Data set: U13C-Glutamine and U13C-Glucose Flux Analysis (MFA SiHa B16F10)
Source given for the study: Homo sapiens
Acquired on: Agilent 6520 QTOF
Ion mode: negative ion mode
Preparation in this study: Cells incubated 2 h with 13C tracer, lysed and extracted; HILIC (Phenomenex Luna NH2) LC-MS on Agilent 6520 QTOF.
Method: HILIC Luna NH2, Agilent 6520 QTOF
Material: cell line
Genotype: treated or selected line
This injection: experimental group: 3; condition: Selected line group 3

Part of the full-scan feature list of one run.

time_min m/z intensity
20.87 564.905 2.0e3
20.87 563.896 1.6e3
20.87 332.872 1.5e3
20.87 438.889 1.2e3
20.89 192.949 1.9e3
20.89 434.972 1.9e3
20.89 637.792 1.3e3
20.89 400.859 1.2e3
20.90 413.860 3.7e3
20.90 445.967 1.9e3
20.90 553.820 1.6e3
20.90 275.107 1.5e3
20.90 350.850 1.3e3
20.92 480.975 3.6e3
20.92 410.020 3.1e3
20.92 490.988 3.0e3
20.92 411.023 1.6e3
20.92 562.853 1.4e3
20.92 381.908 1.2e3
20.92 597.823 1.2e3
20.94 486.982 2.8e3
20.94 253.021 2.6e3
20.94 264.009 2.2e3
20.94 404.999 1.9e3
20.94 429.996 1.9e3
20.94 531.940 1.2e3
20.94 406.004 1.1e3
20.94 658.791 1.1e3
20.95 509.962 3.6e3
20.95 485.980 3.4e3
20.95 580.854 3.4e3
20.95 323.027 1.5e3
20.95 150.944 1.5e3
20.95 999.919 1.1e3
20.97 492.654 1.6e3
20.97 563.884 1.6e3
20.97 230.860 1.5e3
20.97 806.992 1.1e3
20.99 404.000 2.9e3
20.99 314.886 2.2e3
20.99 444.957 1.9e3
20.99 373.866 1.4e3
20.99 582.888 1.3e3
20.99 384.984 1.2e3
20.99 462.965 1.1e3
21.00 436.970 3.2e3
21.00 256.961 1.2e3
21.00 491.810 1.1e3
21.02 348.858 1.8e3
21.02 585.902 1.6e3
21.04 586.913 1.4e3
21.04 276.927 1.4e3
21.05 270.934 3.5e3
21.05 529.953 2.1e3
21.05 177.037 1.6e3
21.05 516.835 1.3e3
21.07 255.231 1.3e3
21.07 561.831 1.2e3
21.09 252.923 2.0e3
21.09 272.941 1.3e3
21.10 312.987 2.7e3
21.10 463.977 2.1e3
21.10 538.945 1.1e3
21.12 550.959 2.2e3
21.12 428.028 2.0e3
21.12 452.830 1.4e3
21.14 532.986 3.4e3
21.14 528.967 2.9e3
21.14 78.961 2.6e3
21.14 570.960 2.2e3
21.14 552.961 2.0e3
21.14 683.800 1.8e3
21.15 270.932 3.5e3
21.15 356.995 2.5e3
21.15 643.925 1.9e3
21.15 699.805 1.8e3
21.15 285.096 1.5e3
21.15 443.870 1.4e3
21.17 509.000 3.5e3
21.17 503.999 3.5e3
21.17 587.933 3.5e3
21.17 346.057 3.4e3
21.17 345.014 1.7e3
21.17 717.907 1.5e3
21.17 545.848 1.2e3
21.19 509.998 2.5e3
21.19 525.943 2.3e3
21.19 448.998 1.6e3
21.19 453.018 1.4e3
21.19 533.991 1.1e3
21.20 583.960 3.4e3
21.20 546.951 1.8e3
21.20 312.838 1.3e3
21.20 330.995 1.3e3
21.20 699.890 1.2e3
21.20 608.929 1.1e3
21.22 432.040 2.4e3
21.22 661.941 2.1e3
21.22 408.830 1.9e3
21.22 381.907 1.7e3
